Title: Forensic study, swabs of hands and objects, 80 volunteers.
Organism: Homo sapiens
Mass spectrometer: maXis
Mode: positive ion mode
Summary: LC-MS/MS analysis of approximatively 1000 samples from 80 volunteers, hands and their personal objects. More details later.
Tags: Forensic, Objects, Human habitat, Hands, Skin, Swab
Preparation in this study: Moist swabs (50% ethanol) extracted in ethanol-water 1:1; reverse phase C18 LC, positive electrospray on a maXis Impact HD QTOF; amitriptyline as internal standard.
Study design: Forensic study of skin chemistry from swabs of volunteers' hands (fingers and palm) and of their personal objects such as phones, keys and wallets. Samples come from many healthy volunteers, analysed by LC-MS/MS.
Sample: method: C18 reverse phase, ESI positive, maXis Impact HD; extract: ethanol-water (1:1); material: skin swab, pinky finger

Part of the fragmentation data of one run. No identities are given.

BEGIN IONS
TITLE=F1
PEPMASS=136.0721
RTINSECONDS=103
103.0149 35
113.9645 23
116.9635 27
119.0712 5
119.9208 24
124.0429 24
136.0708 100
END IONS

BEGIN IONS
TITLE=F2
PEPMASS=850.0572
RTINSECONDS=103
83.0206 28
132.9937 31
188.9196 31
238.9486 27
319.9456 30
339.9857 27
340.9211 27
345.1145 33
388.9684 36
391.9105 34
400.9703 43
425.4555 39
521.9693 37
559.0289 29
563.9985 33
603.3990 32
663.2087 32
693.9978 29
739.2734 31
808.0018 100
808.0759 57
850.0569 46
END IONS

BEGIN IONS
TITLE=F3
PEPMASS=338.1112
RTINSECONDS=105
110.9774 43
151.0923 49
153.0865 68
178.9348 61
181.0577 52
237.0504 62
249.0493 39
256.1643 89
272.9562 81
275.1578 52
290.1661 35
292.9631 40
293.1945 62
296.0573 73
298.0891 49
299.0646 100
301.2170 37
311.1231 48
319.2875 80
321.1537 50
338.1075 88
END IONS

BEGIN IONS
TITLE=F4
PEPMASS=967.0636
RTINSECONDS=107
105.0302 21
321.9221 24
325.2386 28
339.9566 25
497.5155 27
518.4603 18
561.5938 31
612.9246 18
617.1100 18
748.3115 22
751.6541 26
763.1428 31
814.0189 25
845.0725 29
871.5001 23
875.4952 21
922.0158 100
922.9548 26
923.0091 36
924.0443 23
925.2495 24
963.0017 21
END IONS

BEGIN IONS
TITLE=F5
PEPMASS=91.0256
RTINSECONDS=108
79.0148 80
88.0217 54
88.1491 36
89.0247 100
END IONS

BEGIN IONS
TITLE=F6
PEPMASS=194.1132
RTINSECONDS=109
89.0565 100
107.0485 46
123.0341 49
135.0412 71
136.0721 31
140.9896 41
152.9549 37
160.9485 70
163.0384 35
166.9887 24
169.9663 49
174.9944 45
177.1177 43
END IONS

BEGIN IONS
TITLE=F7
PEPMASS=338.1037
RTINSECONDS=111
93.9044 11
98.0798 45
182.9724 93
185.0785 100
243.9152 61
257.1067 95
267.8664 80
279.0226 89
295.0113 64
296.9265 66
305.2461 50
321.0288 55
331.2057 82
END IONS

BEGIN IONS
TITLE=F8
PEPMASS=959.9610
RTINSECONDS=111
199.0691 17
299.9109 22
328.9813 17
405.0211 17
416.1382 17
466.7941 20
500.9800 35
558.9305 17
566.9391 19
612.9886 30
719.3948 20
750.1779 15
753.0336 23
765.6600 20
770.7289 24
792.9955 15
852.7932 16
865.2498 18
902.0325 18
941.0134 22
957.9760 29
959.9515 100
END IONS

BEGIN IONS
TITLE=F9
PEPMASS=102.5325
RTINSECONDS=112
79.0177 100
84.9627 42
88.0283 78
90.8780 20
97.0295 62
END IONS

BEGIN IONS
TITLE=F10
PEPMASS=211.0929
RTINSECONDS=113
84.9590 31
89.0772 14
95.0813 54
99.9909 55
105.0340 59
125.9865 53
126.0066 59
141.0558 39
143.9962 53
149.0637 100
164.1471 14
174.9893 45
193.1177 69
193.1536 47
196.1183 70
END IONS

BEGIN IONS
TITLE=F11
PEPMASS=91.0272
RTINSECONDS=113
79.0148 30
79.2376 11
79.3951 7
81.5277 5
88.0242 100
END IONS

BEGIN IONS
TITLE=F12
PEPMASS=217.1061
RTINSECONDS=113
100.9872 54
101.0612 37
113.9646 38
125.9843 33
136.1136 55
152.9403 35
155.0687 48
160.9840 45
169.9483 33
170.1090 45
172.0174 53
173.0767 32
173.1011 35
176.0058 40
176.9248 37
177.0332 40
183.1231 50
185.9938 45
199.0943 42
199.1308 42
215.0271 34
217.1025 100
END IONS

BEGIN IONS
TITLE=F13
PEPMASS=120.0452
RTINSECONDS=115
84.9603 85
96.9943 59
102.9713 100
END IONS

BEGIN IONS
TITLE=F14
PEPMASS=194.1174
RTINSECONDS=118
102.9744 63
105.0301 34
107.0484 39
117.0881 56
123.0428 50
133.0899 69
135.0417 50
135.0763 44
151.9607 33
152.9573 36
153.0114 47
164.0297 46
172.9831 42
176.9351 48
178.1243 64
194.1189 100
END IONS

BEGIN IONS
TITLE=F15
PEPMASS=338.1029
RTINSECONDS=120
216.9758 49
220.9321 71
226.0793 66
253.0683 62
253.8215 97
256.9761 62
260.9268 100
261.1741 72
274.9830 81
277.1067 56
279.1123 90
293.0685 54
294.2301 96
296.2385 54
296.9608 100
302.1664 40
303.9210 75
304.0908 49
311.1844 57
331.2095 94
END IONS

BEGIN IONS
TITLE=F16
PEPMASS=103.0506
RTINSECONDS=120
79.0196 32
88.0224 100
97.0314 44
100.0317 35
103.0492 9
END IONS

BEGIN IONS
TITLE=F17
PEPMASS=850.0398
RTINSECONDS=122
245.9408 33
265.9473 25
278.8734 24
360.7768 28
400.0039 23
414.9468 24
471.9493 30
477.3195 30
484.9589 23
522.0560 24
523.9517 32
564.0083 23
569.9915 32
594.7147 23
654.4738 31
666.9619 26
675.9746 26
676.0037 24
807.9850 100
808.1481 28
809.0048 35
809.0526 22
END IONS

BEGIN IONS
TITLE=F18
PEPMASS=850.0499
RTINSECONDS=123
246.9234 22
248.9768 21
312.7939 23
319.9482 27
330.9669 33
396.3658 30
440.9704 35
457.0608 27
482.9989 25
543.9686 24
547.0887 28
587.6136 32
597.5483 28
667.0944 22
675.9919 23
676.9835 26
754.6644 22
797.4510 22
808.0065 34
808.1561 22
809.0128 36
850.0451 100
END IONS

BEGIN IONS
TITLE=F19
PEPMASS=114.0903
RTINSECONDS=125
111.9976 4
114.0909 100
END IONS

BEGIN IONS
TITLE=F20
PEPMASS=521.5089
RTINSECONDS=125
95.0058 42
150.9703 73
173.9943 69
176.9699 48
236.1211 50
236.9588 53
241.0740 55
247.9277 41
262.9572 49
313.2026 49
348.9962 47
377.8640 46
417.0190 72
438.9283 58
491.1735 40
498.4942 100
502.9936 65
503.2478 39
506.0791 67
507.5059 49
508.0088 50
519.1717 41
END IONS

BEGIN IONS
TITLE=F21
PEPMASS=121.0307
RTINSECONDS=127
84.9564 76
88.0185 100
104.0060 71
108.8475 17
109.0426 78
111.0382 32
END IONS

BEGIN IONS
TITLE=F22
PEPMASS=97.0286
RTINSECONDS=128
87.0031 19
88.0259 100
97.0303 50
END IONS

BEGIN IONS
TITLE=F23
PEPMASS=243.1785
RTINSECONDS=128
101.9484 28
102.0912 57
123.1130 66
126.9411 48
162.0805 56
163.0893 21
166.9812 33
174.9341 37
180.0053 23
191.0266 42
193.1385 40
201.1810 55
202.0997 35
202.1408 35
207.1371 32
215.1584 55
219.0363 12
220.9971 35
225.9957 35
227.1268 50
231.9818 57
243.1783 100
END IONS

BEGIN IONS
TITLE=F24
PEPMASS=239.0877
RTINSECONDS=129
83.0859 41
85.1057 41
93.0684 44
97.9913 41
105.0323 46
123.1147 25
143.9962 30
157.0833 27
159.8686 39
177.1152 44
179.0597 24
180.0056 41
195.9596 39
209.9331 25
217.9491 32
222.1571 41
239.0909 100
END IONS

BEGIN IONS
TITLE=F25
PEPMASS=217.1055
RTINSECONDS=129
84.9608 43
111.0402 34
151.9267 15
155.0693 54
160.9840 100
169.0787 25
172.0643 47
173.0814 48
174.0859 36
174.9551 42
176.9501 20
178.0583 52
179.9893 28
183.1070 28
190.9827 39
195.0563 40
199.1364 49
206.9998 36
212.9828 37
END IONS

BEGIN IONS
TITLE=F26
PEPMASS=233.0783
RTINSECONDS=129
111.0401 34
125.0755 8
155.0692 25
162.0121 5
165.0728 17
173.1245 34
174.9498 6
175.0366 20
190.9908 27
210.9481 25
214.1069 28
217.1075 25
217.1339 5
226.9619 19
233.0744 100
END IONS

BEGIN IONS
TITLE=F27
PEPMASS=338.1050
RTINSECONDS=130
112.0879 41
125.0311 41
180.9025 24
187.0716 30
209.0842 24
233.0396 16
271.1888 14
279.0658 21
285.1055 29
293.2011 28
309.1519 20
311.2000 31
315.0448 24
316.8575 28
319.2753 27
319.9470 36
331.2312 43
338.1069 100
END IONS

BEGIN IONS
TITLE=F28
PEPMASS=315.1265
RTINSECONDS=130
86.1006 22
133.9721 25
149.0598 100
150.0545 22
155.0667 21
187.0852 32
201.0371 25
209.0354 26
216.1245 28
227.0098 33
240.0869 19
264.0185 38
266.9660 22
269.1988 21
270.8647 20
273.8962 27
274.0673 18
281.1819 21
291.0504 21
294.1209 24
303.7338 20
310.8915 18
END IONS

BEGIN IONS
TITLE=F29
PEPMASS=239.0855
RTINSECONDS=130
109.1006 25
133.0831 21
150.1481 15
163.0715 18
165.0243 15
179.0676 19
190.9661 13
195.0423 18
206.0969 23
232.0756 9
239.0865 100
END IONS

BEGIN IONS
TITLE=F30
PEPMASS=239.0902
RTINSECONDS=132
81.9627 100
95.0879 75
141.0842 67
157.1556 69
192.9548 86
193.1232 40
212.9828 59
229.0151 8
END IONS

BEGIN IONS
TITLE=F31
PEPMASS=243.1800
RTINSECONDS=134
100.9931 33
102.0919 34
103.0915 30
105.0301 32
107.0875 39
123.1193 61
134.9771 32
139.0654 30
144.0008 35
149.0927 29
165.1622 38
193.1313 39
195.0228 33
195.9845 30
201.0568 31
202.0558 32
206.9996 32
207.1283 28
211.0317 35
215.9987 43
233.0668 28
243.1796 100
END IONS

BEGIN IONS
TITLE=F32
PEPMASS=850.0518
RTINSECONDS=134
227.9181 27
293.0547 25
315.1046 29
360.9916 27
411.9552 18
528.3102 27
541.9909 22
543.9456 20
563.9604 21
582.0038 19
593.4833 19
615.9593 18
642.3347 18
650.0865 19
661.4076 22
677.9617 19
687.0656 18
706.9240 24
807.9908 100
808.9724 19
810.0018 22
850.0553 48
END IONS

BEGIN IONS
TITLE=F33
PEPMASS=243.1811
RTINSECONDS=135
101.0571 34
102.0849 36
141.0227 19
143.1054 41
171.0930 31
197.0100 32
201.0484 30
202.9753 20
203.0320 29
206.1226 12
212.0611 30
212.2088 30
220.0288 45
243.1806 100
END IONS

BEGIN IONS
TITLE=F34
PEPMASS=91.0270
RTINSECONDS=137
79.0164 36
80.0197 19
88.0248 100
88.0556 12
91.0257 32
END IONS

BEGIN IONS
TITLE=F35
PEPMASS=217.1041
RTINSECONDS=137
84.9625 38
111.0798 18
125.0954 18
125.9818 31
127.0977 32
131.0293 31
155.0649 25
158.9873 36
177.0488 31
181.1216 18
189.0560 34
191.1720 46
195.0483 44
204.0329 23
215.0326 26
217.1015 100
END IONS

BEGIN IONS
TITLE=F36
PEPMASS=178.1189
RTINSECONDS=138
84.0434 35
86.9641 29
88.0128 42
91.0561 29
93.0491 36
119.0517 36
140.9494 39
140.9848 27
141.9613 36
147.0390 47
150.0384 46
156.0012 51
159.9865 46
162.9698 43
163.1272 59
168.0126 42
178.1219 100
END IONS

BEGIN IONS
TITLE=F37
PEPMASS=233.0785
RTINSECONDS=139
97.9952 27
105.0382 44
111.0442 37
114.0897 37
157.0009 37
162.0044 31
173.0769 41
174.0935 15
191.2023 16
204.0642 53
207.1254 45
217.0961 46
221.2452 29
233.0788 100
END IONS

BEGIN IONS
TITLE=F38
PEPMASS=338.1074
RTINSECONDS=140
123.1223 68
141.0037 62
178.9903 46
241.0641 59
250.9317 51
253.1345 73
261.0402 76
276.8252 66
277.0634 69
277.1395 72
284.9878 100
287.1261 83
295.1614 76
296.9297 24
297.1147 15
316.8926 68
317.1828 76
331.2080 59
333.8300 65
336.1550 54
END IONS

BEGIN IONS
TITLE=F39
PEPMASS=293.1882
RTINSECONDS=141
81.0706 71
109.1047 55
123.1201 57
125.0044 88
145.0536 64
145.0955 61
147.1187 53
149.1486 67
176.9776 52
179.0676 76
187.0145 75
188.0353 92
193.1373 69
228.9127 65
235.0437 60
243.1489 76
245.1490 49
256.9920 100
265.1437 68
267.8046 63
275.2632 53
284.1932 79
END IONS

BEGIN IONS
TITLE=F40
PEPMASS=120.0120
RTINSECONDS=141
88.0203 90
97.9952 77
102.0086 70
106.0349 100
113.9624 64
120.0091 71
END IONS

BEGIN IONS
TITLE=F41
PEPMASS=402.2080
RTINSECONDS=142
102.0910 19
123.1136 17
145.0478 23
146.1175 18
171.1452 17
202.1048 90
202.1268 27
205.0141 17
226.2200 25
249.0588 25
269.3393 18
286.0329 26
300.9067 18
325.2064 20
335.2050 16
339.2249 19
360.1617 19
371.0168 17
375.2562 18
385.1244 20
400.3221 16
402.2095 100
END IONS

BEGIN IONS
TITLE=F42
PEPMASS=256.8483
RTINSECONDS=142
84.0818 58
88.9760 45
102.0899 100
123.1188 60
143.0992 63
145.0430 38
159.1356 35
162.0704 37
168.0954 42
183.0694 33
193.1316 58
202.0979 51
202.1025 41
205.1109 32
223.8255 62
228.0505 44
237.2066 44
238.1628 63
239.0256 28
239.1517 37
245.1527 46
255.1631 42
END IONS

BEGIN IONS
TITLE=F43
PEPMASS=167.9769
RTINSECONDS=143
81.0743 30
84.9601 100
88.9572 41
95.0503 50
97.0276 37
102.9726 46
121.9781 44
125.0823 37
125.9851 49
126.9859 37
128.9897 44
133.0970 43
143.9905 80
146.1295 35
149.0978 53
151.0728 37
167.9774 33
END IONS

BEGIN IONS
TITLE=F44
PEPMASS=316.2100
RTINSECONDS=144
102.0901 59
103.0937 23
105.0282 38
123.0232 17
123.1092 31
124.1188 28
149.0602 100
149.0929 41
150.0824 44
158.0516 14
204.0475 19
212.9858 24
226.0765 36
238.9242 19
239.0594 22
247.0582 22
255.1631 20
279.1624 13
283.0920 23
291.0846 32
316.2072 78
END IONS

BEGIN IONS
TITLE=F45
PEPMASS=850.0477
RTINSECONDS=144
212.8930 47
237.9634 34
248.9176 47
250.9195 53
264.9368 32
317.0347 32
337.1038 33
340.9287 45
433.1581 55
484.9546 45
507.9318 50
563.9416 33
615.2302 36
638.4269 34
655.9863 33
676.1625 33
692.8729 34
718.5953 36
749.1819 56
808.0063 100
810.9763 34
850.0416 63
END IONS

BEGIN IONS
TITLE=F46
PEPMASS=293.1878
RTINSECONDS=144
101.0572 50
102.0970 69
103.0937 41
120.0843 55
123.1136 43
143.0889 52
151.1217 67
193.1313 85
195.1036 39
196.0961 61
200.0267 52
202.1060 100
203.1086 50
218.0196 47
251.0329 70
251.0738 52
254.0307 56
257.2090 43
261.0490 56
270.0706 40
277.1698 34
278.7639 39
END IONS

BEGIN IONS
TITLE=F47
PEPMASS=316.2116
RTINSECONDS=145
91.9270 11
92.0548 19
102.0912 25
102.1110 13
103.0916 14
123.1158 29
125.0934 12
128.0994 16
148.8987 12
149.0586 100
150.0644 16
155.1014 15
215.0446 11
247.0924 12
256.2693 12
259.1029 18
270.1554 11
275.2073 13
275.9267 10
277.2160 10
279.1556 15
316.2099 56
END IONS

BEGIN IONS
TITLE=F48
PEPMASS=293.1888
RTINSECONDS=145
89.0547 17
102.0907 20
107.0665 21
113.1300 20
123.1178 20
124.1170 20
164.0707 26
173.1220 27
173.1717 31
176.9459 17
188.0191 15
193.1396 53
202.1078 28
203.0094 16
210.0167 19
216.1304 22
229.9546 14
236.0140 22
251.9943 18
257.9203 15
275.2567 16
293.1866 100
END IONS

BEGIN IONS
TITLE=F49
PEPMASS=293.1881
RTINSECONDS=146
102.0910 50
123.1159 36
129.0166 28
145.0620 20
181.0790 19
184.1656 22
193.1376 37
202.1093 35
203.1165 23
205.0167 20
211.9859 19
229.9967 19
233.1458 20
235.0528 23
237.0717 23
247.0673 19
248.0087 22
252.9544 22
253.0588 21
271.0284 23
275.2670 18
293.1872 100
END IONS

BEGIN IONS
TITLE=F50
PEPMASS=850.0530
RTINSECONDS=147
138.1294 42
227.9212 32
236.9646 37
246.9100 31
251.9721 41
287.1735 31
299.9314 37
349.0290 30
369.9795 29
384.8978 39
437.1428 41
549.1649 33
583.9911 34
667.0384 32
675.9471 34
680.4228 29
689.0839 39
720.2263 31
766.5342 39
808.0012 100
809.0165 31
850.0413 53
END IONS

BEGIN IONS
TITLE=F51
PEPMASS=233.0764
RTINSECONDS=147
105.0689 56
109.9265 39
129.0483 36
140.1059 63
155.0766 27
161.0899 13
175.0313 44
189.0424 37
207.0398 42
211.0289 18
211.1503 56
216.0631 54
217.1058 56
229.9515 40
233.0783 100
END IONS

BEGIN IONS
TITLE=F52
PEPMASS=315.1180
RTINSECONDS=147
132.0440 28
149.0569 100
150.0648 35
160.9915 25
191.0376 26
198.1501 34
211.0665 23
231.0622 33
231.2586 6
234.0695 25
258.0990 16
262.1580 30
278.9562 18
288.1199 25
295.9203 26
299.1572 22
309.0681 20
END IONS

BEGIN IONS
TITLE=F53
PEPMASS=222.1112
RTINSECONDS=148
97.1019 65
113.1342 100
134.0665 56
137.0614 61
149.0151 44
159.9716 76
162.0171 70
167.0504 76
177.0622 65
198.9598 55
206.1169 80
222.1134 40
END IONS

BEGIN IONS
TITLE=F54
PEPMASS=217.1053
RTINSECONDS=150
85.0617 77
89.0847 10
125.9865 45
135.9675 55
143.9962 13
167.0737 40
173.0804 65
173.1168 100
177.8833 34
191.0129 38
195.0424 62
211.9571 63
213.0031 55
END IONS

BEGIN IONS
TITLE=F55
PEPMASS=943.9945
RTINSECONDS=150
239.0871 12
261.0425 11
318.8353 11
337.0929 11
341.2738 17
413.2762 12
440.1033 10
453.9602 11
465.1035 11
483.7340 12
493.0915 11
520.7670 11
530.2821 12
542.9362 16
636.8858 10
669.8040 12
735.3984 10
747.0723 10
774.6689 10
774.9290 15
855.8089 10
943.9935 100
END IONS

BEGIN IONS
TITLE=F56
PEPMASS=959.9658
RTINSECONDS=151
170.9658 66
323.2270 59
326.2698 62
337.1878 56
395.4725 57
413.9109 51
448.0078 73
451.9971 59
482.9691 50
585.7465 61
609.9754 79
626.9963 57
639.9648 50
650.6045 52
702.7399 55
752.0849 84
813.4634 61
845.8299 59
868.5978 97
950.0051 100
957.9780 62
959.9742 71
END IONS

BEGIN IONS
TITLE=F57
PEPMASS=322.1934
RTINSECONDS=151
173.1090 88
193.1381 88
202.1013 95
203.0503 100
207.0028 69
221.0948 71
227.1328 79
235.8980 76
239.0840 69
257.1740 86
261.1068 59
262.1969 26
317.2046 62
319.0341 62
319.1762 31
319.6558 59
END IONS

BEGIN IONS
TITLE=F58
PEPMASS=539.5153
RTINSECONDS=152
228.9115 26
259.9196 32
278.9531 28
286.1001 26
318.0477 27
330.9782 29
342.9467 40
359.2567 27
376.4662 26
378.2928 38
379.0664 28
387.0461 27
395.4764 51
457.9331 26
498.4880 100
498.5624 40
498.9905 27
502.2444 31
507.4969 53
509.9977 34
519.4921 31
530.5063 34
END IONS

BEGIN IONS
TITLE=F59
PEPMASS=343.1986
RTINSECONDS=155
93.9180 32
105.0350 35
117.8445 34
123.1131 28
125.1001 33
127.1069 29
144.0630 25
145.0517 27
174.0728 25
183.0279 27
184.1280 25
197.8873 25
202.1071 65
227.1178 31
239.0533 24
239.0902 24
243.1474 100
260.0959 33
291.1049 25
300.1348 28
315.1897 27
341.2738 23
END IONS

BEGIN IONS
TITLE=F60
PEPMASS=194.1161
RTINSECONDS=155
110.1142 39
113.9349 38
135.0420 47
135.9676 43
151.1412 41
151.9831 34
166.0834 51
168.0258 42
173.0854 36
175.0236 48
185.0462 46
187.0337 9
188.9662 24
194.1177 100
END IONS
